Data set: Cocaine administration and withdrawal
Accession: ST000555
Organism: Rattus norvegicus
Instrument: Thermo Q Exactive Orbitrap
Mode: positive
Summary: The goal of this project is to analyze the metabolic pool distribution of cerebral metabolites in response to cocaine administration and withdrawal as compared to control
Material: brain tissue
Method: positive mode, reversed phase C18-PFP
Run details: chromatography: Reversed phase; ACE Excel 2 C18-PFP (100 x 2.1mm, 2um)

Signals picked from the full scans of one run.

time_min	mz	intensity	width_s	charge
5.37	532.4	3.9e4	2	-
5.37	576.6	3.8e4	3	-
5.37	537.4	3.4e4	6	-
5.37	488.2	3.2e4	3	-
5.38	214.4	3.8e4	1	-
5.38	533.5	1.3e5	2	-
5.38	522.2	1.2e5	3	-
5.38	564.2	8.6e4	2	1
5.38	96.1	7.4e4	3	-
5.38	523.2	7.3e4	2	-
5.38	237.2	6.8e4	2	1
5.38	104.2	5.8e4	5	-
5.38	550.2	3.4e4	2	-
5.38	517.4	3.2e4	9	-
5.39	236.4	1.3e5	2	-
5.39	471.4	1.1e5	1	1
5.39	535.3	1.1e5	2	1
5.39	534.1	1.1e5	3	-
5.39	244.2	8.5e4	2	-
5.39	460.4	7.0e4	2	-
5.39	497.3	6.4e4	2	-
5.39	254.2	6.2e4	2	-
5.39	491.5	5.6e4	3	-
5.39	342.3	5.5e4	2	-
5.39	245.2	5.2e4	2	-
5.39	439.5	4.9e4	2	-
5.39	228.3	4.9e4	3	-
5.39	514.5	3.7e4	3	-
5.39	246.1	3.4e4	5	-
5.40	518.4	1.2e5	2	1
5.40	266.1	6.1e4	1	-
5.40	540.3	3.5e4	4	-
5.40	541.2	3.4e4	7	-
5.40	253.2	3.1e4	12	-
5.40	476.3	8.1e4	3	-
5.40	614.4	6.4e4	2	-
5.40	498.3	5.7e4	2	1
5.40	271.3	5.0e4	2	-
5.40	305.2	3.7e4	3	-
5.40	464.3	3.5e4	3	-
5.41	101.2	1.1e5	22	-
5.41	103.3	4.0e4	5	-
5.41	637.3	3.5e4	9	-
5.41	135.2	3.0e4	5	-
5.41	790.3	2.8e4	1	-
5.42	373.4	1.2e5	2	1
5.42	302.2	4.8e4	4	-
5.42	641.8	4.4e4	2	-
5.42	367.3	3.4e4	6	-
5.42	203.1	3.3e4	5	-
5.42	733.5	3.0e4	5	-
5.42	204.2	2.8e4	12	-
5.42	312.4	2.8e4	6	-
5.43	516.3	8.5e4	3	-
5.43	275.0	3.2e4	3	-
5.43	474.3	7.6e4	2	1
5.43	319.1	5.9e4	2	-
5.43	299.2	5.0e4	5	-
5.43	535.9	4.7e4	6	-
5.43	684.4	3.7e4	3	-
5.43	427.4	3.2e4	3	-
5.44	640.4	1.3e5	3	1
5.44	186.2	1.1e5	5	-
5.44	198.2	9.5e4	11	-
5.44	167.1	7.8e4	5	-
5.44	639.6	7.3e4	3	-
5.44	191.2	5.6e4	5	-
5.44	301.1	5.4e4	4	-
5.44	300.2	4.7e4	5	-
5.44	323.3	4.7e4	4	-
5.44	898.5	3.9e4	4	-
5.44	379.3	3.8e4	4	-
5.44	630.4	3.6e4	3	-
5.44	166.1	3.5e4	5	-
5.45	722.4	6.7e4	3	1
5.45	678.4	6.3e4	3	1
5.45	689.7	4.7e4	6	-
5.45	256.9	4.3e4	5	-
5.45	601.6	4.2e4	2	-
5.45	683.5	4.0e4	3	-
5.45	690.7	3.9e4	4	-
5.45	586.4	3.7e4	3	-
5.45	587.7	3.4e4	3	-
5.45	287.3	3.3e4	2	-
5.45	674.5	3.1e4	3	-
5.45	766.4	3.1e4	2	-
5.45	349.3	3.0e4	3	-
5.45	515.3	2.9e4	3	-
5.45	179.5	2.9e4	3	-
5.45	590.4	9.7e4	2	1
5.45	634.4	8.2e4	2	-
5.45	566.2	6.9e4	4	-
5.45	635.5	6.5e4	2	-
5.45	498.4	6.1e4	2	1
5.45	595.5	5.6e4	2	-
5.45	344.2	4.3e4	4	-
5.45	327.4	4.1e4	3	-
5.45	596.5	3.8e4	5	-
5.45	552.4	3.5e4	4	-
5.45	611.3	2.9e4	3	-
5.46	546.4	1.1e5	2	1
5.46	459.4	6.2e4	4	-
5.46	414.2	6.0e4	3	-
5.46	551.5	5.7e4	3	-
5.46	415.4	5.5e4	4	1
5.46	283.1	4.3e4	7	-
5.46	278.1	4.2e4	2	-
5.46	454.4	3.7e4	4	-
5.46	541.7	3.6e4	4	-
5.46	410.4	3.4e4	2	-
5.46	366.3	3.1e4	4	-
5.46	558.3	2.9e4	3	-
5.47	542.4	1.2e5	2	-
5.47	458.3	8.8e4	2	-
5.47	419.4	7.8e4	2	-
5.47	463.4	7.3e4	2	1
5.47	377.4	1.3e5	2	-
5.47	378.3	9.6e4	5	-
5.47	773.0	4.8e4	1	-
5.47	955.7	4.7e4	3	-
5.47	477.0	3.5e4	3	-
5.47	977.1	2.9e4	2	-
5.47	510.4	2.9e4	6	-
5.47	622.3	2.9e4	7	-
5.47	513.5	2.8e4	8	-
5.48	96.1	1.0e5	6	-
5.48	279.6	4.2e4	2	-
5.48	563.4	2.8e4	4	-
5.49	281.3	1.2e5	2	-
5.49	272.3	1.2e5	2	-
5.49	280.4	1.2e5	2	-
5.49	264.5	1.0e5	2	1
5.49	469.6	7.8e4	3	-
5.49	607.3	6.8e4	4	-
5.49	273.2	6.6e4	2	-
5.49	511.5	5.9e4	3	-
5.49	570.4	5.9e4	2	1
5.49	536.4	4.6e4	3	-
5.49	543.5	4.6e4	4	-
5.49	282.6	4.5e4	8	-
5.49	620.5	4.2e4	3	-
5.49	621.6	3.7e4	5	-
5.49	604.5	3.2e4	6	-
5.49	337.2	3.2e4	5	-
5.49	532.8	3.0e4	4	-
5.49	606.2	7.1e4	2	-
5.49	569.3	7.0e4	3	-
5.49	689.3	4.4e4	7	-
5.49	573.3	2.8e4	5	-
5.50	353.3	1.3e5	2	-
5.50	727.6	4.7e4	4	-
5.50	725.6	4.5e4	2	-
5.50	443.4	3.1e4	5	-
5.50	727.0	5.9e4	4	-
5.50	288.3	3.2e4	4	-
5.51	294.3	6.0e4	2	-
5.51	299.4	4.9e4	2	-
5.51	341.3	2.8e4	5	-
5.52	186.2	1.2e5	4	-
5.52	191.2	5.6e4	4	-
5.52	492.3	3.7e4	5	-
5.52	187.1	3.3e4	4	-
5.52	385.3	3.3e4	4	-
5.53	333.2	6.7e4	4	-
5.53	311.3	3.3e4	5	-
5.53	329.3	8.3e4	2	-
5.53	664.5	6.3e4	3	-
5.53	661.3	6.0e4	4	-
5.53	502.4	5.6e4	2	-
5.53	662.4	4.3e4	4	-
5.53	998.2	3.6e4	2	1
5.53	482.3	3.5e4	4	-
5.53	328.2	2.9e4	3	-
5.53	514.3	2.9e4	3	-
5.54	518.3	4.9e4	3	1
5.54	419.5	4.6e4	3	-
5.54	512.4	3.4e4	12	-
5.54	457.5	3.2e4	4	-
5.54	561.6	3.0e4	3	-
5.54	651.1	2.9e4	4	-
5.54	468.4	2.8e4	10	-
5.55	680.1	1.1e5	4	1
5.55	167.1	1.0e5	4	-
5.55	665.5	9.3e4	6	-
5.55	332.1	8.8e4	6	-
5.55	871.9	8.0e4	2	-
5.55	663.4	7.9e4	3	-
5.55	454.2	6.9e4	2	-
5.55	292.2	6.8e4	2	1
5.55	330.1	5.6e4	5	-
5.55	103.2	5.4e4	3	-
5.55	612.4	4.9e4	2	-
5.55	847.5	4.3e4	4	-
5.55	297.3	4.0e4	4	-
5.55	323.2	3.4e4	2	-
5.55	336.2	3.4e4	8	-
5.55	587.5	3.4e4	6	-
5.55	157.2	3.0e4	4	-
5.55	582.4	3.0e4	7	-
5.55	634.3	3.0e4	3	-
5.55	315.1	5.8e4	4	-
5.55	483.2	3.4e4	3	-
5.56	779.7	9.9e4	2	-
5.56	777.0	9.6e4	2	-
5.56	287.4	3.7e4	2	-
5.56	458.3	3.5e4	9	-
5.56	442.1	3.1e4	4	-
5.56	681.6	3.0e4	3	-
5.57	677.8	1.2e5	2	-
5.57	270.4	7.0e4	2	-
5.57	317.4	6.4e4	3	1
5.57	754.2	5.9e4	2	1
5.57	308.4	5.2e4	2	-
5.57	309.3	3.8e4	5	-
5.58	636.2	1.2e5	2	1
5.58	371.6	1.0e5	3	-
5.58	641.3	7.9e4	2	-
5.58	638.3	6.5e4	3	-
5.58	300.3	5.0e4	3	-
5.58	679.1	4.5e4	2	-
5.58	640.6	4.3e4	5	-
5.58	615.5	4.2e4	4	-
5.58	692.3	3.7e4	4	-
5.58	658.5	3.6e4	6	-
5.58	583.7	3.2e4	2	-
5.58	694.2	3.0e4	4	-
5.59	451.3	5.4e4	7	-
5.59	896.5	4.7e4	13	-
5.59	728.7	3.8e4	3	-
5.59	735.5	3.0e4	3	-
5.59	405.4	7.4e4	2	-
5.59	780.8	4.6e4	5	1
5.59	635.4	4.0e4	4	-
5.59	696.6	2.9e4	3	-
5.60	337.3	6.9e4	3	1
5.60	333.3	6.1e4	3	-
5.60	639.3	5.6e4	6	-
5.60	295.6	4.9e4	3	-
5.60	847.5	4.4e4	11	-
5.60	733.7	3.4e4	3	-
5.60	901.7	3.4e4	2	-
5.60	269.0	3.0e4	2	-
5.61	279.3	9.7e4	2	-
5.61	434.3	5.1e4	5	1
5.61	854.9	3.3e4	4	-
5.61	364.2	3.1e4	5	-
5.62	365.4	3.8e4	3	-
5.62	271.4	3.4e4	4	-
5.62	561.3	2.9e4	4	-
5.62	360.2	5.9e4	2	-
5.62	542.5	3.3e4	2	-
5.62	192.5	3.2e4	3	-
5.63	461.4	6.0e4	4	-
5.63	165.0	4.8e4	3	-
5.63	457.3	3.8e4	3	-
5.63	433.1	3.3e4	5	-
5.63	690.0	3.3e4	3	-
5.63	484.5	3.1e4	5	-
5.64	256.4	6.4e4	3	-
5.64	282.4	4.9e4	3	-
5.64	160.3	3.5e4	5	-
5.64	234.1	3.0e4	6	-
5.64	848.5	2.9e4	5	-
5.65	403.4	1.3e5	2	1
5.65	345.1	6.5e4	3	-
5.65	760.6	3.6e4	7	1
5.65	489.6	3.2e4	11	-
5.65	382.3	2.8e4	5	-
5.65	563.5	8.1e4	3	1
5.65	343.0	8.1e4	3	-
5.65	329.4	6.8e4	2	-
5.65	562.5	4.9e4	4	-
5.65	754.4	3.2e4	4	-
5.65	783.5	2.9e4	5	-
5.66	565.3	8.3e4	3	-
5.66	648.5	8.0e4	1	-
5.66	552.9	4.4e4	2	1
5.66	567.3	3.0e4	4	-
5.67	344.2	8.8e4	3	-
5.67	460.4	7.8e4	2	-
5.67	547.4	6.1e4	2	-
5.67	687.5	4.6e4	3	1
5.67	255.3	4.1e4	4	-
5.67	691.6	3.7e4	4	1
5.67	782.5	3.5e4	2	-
5.67	602.8	3.4e4	3	-
5.67	708.9	9.3e4	3	1
5.67	336.5	5.3e4	2	-
5.67	689.6	3.9e4	5	-
5.67	721.8	3.7e4	2	1
5.67	647.6	3.2e4	11	-
5.67	713.5	3.1e4	5	-
5.68	331.2	9.1e4	2	-
5.68	683.1	8.9e4	3	-
5.68	682.4	7.1e4	2	-
5.68	359.3	5.4e4	4	-
5.68	606.3	4.7e4	16	-
5.68	95.7	4.0e4	4	-
5.68	641.7	3.7e4	2	-
5.68	360.3	3.6e4	8	-
5.68	652.6	3.5e4	2	-
5.68	661.7	3.4e4	6	-
5.68	656.7	3.2e4	4	-
5.69	664.6	6.7e4	4	-
5.69	662.9	5.5e4	4	-
5.69	663.5	5.0e4	3	-
5.69	690.2	4.2e4	7	-
5.69	656.3	3.6e4	10	-
5.69	362.3	3.2e4	9	-
5.69	657.3	3.1e4	4	-
5.69	653.3	2.9e4	2	-
5.69	718.4	7.8e4	5	-
5.69	361.3	7.2e4	2	-
5.69	363.3	4.4e4	6	-
5.69	633.9	4.4e4	5	-
5.69	603.6	3.2e4	11	-
5.70	424.2	7.1e4	2	-
5.70	86.6	5.2e4	4	-
5.70	690.5	5.0e4	4	-
5.70	640.2	4.8e4	10	-
5.70	429.4	4.4e4	3	-
5.70	160.3	4.3e4	3	-
5.70	425.2	4.3e4	2	1
5.70	707.6	3.8e4	7	-
5.70	592.4	3.4e4	11	-
5.70	479.4	3.3e4	3	-
5.70	888.6	3.0e4	8	-
5.71	729.0	4.7e4	2	-
5.71	604.5	3.9e4	4	-
5.71	605.8	3.0e4	5	-
5.71	761.6	2.8e4	9	-
5.71	339.4	8.2e4	3	-
5.71	719.4	5.8e4	5	1
5.71	691.2	3.6e4	10	-
5.71	516.4	3.3e4	6	-
5.71	692.2	3.2e4	3	-
5.71	623.5	3.2e4	5	-
5.71	681.0	3.1e4	4	-
5.71	742.3	2.9e4	2	-
5.71	731.7	2.9e4	3	-
5.72	615.1	7.1e4	2	-
5.72	281.3	6.7e4	3	-
5.72	303.3	6.6e4	3	-
5.72	616.6	5.4e4	3	-
5.72	615.8	4.6e4	4	-
5.72	365.4	4.3e4	5	-
5.72	659.5	3.0e4	3	-
5.72	452.6	2.9e4	6	-
5.73	331.4	1.3e5	2	-
5.73	878.8	1.2e5	7	1
5.73	337.2	1.2e5	3	1
5.73	546.5	6.0e4	2	-
5.73	315.1	5.7e4	3	-
5.73	616.9	4.9e4	4	-
5.73	389.2	4.5e4	3	-
5.73	524.4	4.5e4	2	-
5.73	387.3	4.4e4	2	-
5.73	366.4	4.4e4	5	-
5.73	330.1	4.3e4	3	-
5.73	313.2	4.3e4	3	-
5.73	905.8	3.9e4	7	-
5.73	239.3	3.5e4	12	-
5.73	722.7	3.3e4	3	-
5.73	453.4	3.3e4	5	-
5.73	851.6	3.1e4	2	-
5.73	577.2	3.1e4	7	-
5.73	560.2	3.1e4	2	-
5.73	449.6	3.0e4	13	-
5.73	395.3	3.0e4	4	-
5.73	650.6	2.9e4	4	-
5.73	95.4	2.9e4	4	-
5.73	491.2	2.9e4	4	-
5.73	298.2	8.1e4	3	-
5.73	856.7	4.8e4	17	-
5.73	561.7	4.5e4	3	-
5.73	367.3	4.2e4	2	-
5.73	664.0	3.9e4	3	-
5.73	476.5	3.4e4	3	-
5.73	654.8	3.3e4	3	-
5.73	385.3	2.9e4	3	-
5.74	314.4	3.7e4	3	-
5.74	897.5	3.5e4	11	-
5.76	383.4	3.8e4	6	-
5.76	463.3	3.3e4	6	-
5.77	361.2	7.3e4	4	-
5.77	538.2	6.7e4	3	1
5.77	308.2	4.1e4	4	-
5.77	720.6	4.1e4	5	-
5.77	786.5	2.9e4	5	-
5.78	846.5	7.1e4	24	-
5.78	329.3	7.5e4	3	-
5.78	922.5	7.2e4	23	1
5.78	363.3	6.8e4	2	-
5.78	607.7	5.8e4	3	-
5.78	307.3	4.7e4	3	-
5.79	300.2	1.2e5	2	1
5.79	324.2	1.1e5	3	1
5.79	334.3	5.4e4	5	-
5.79	282.7	4.8e4	7	-
5.79	362.1	4.1e4	5	-
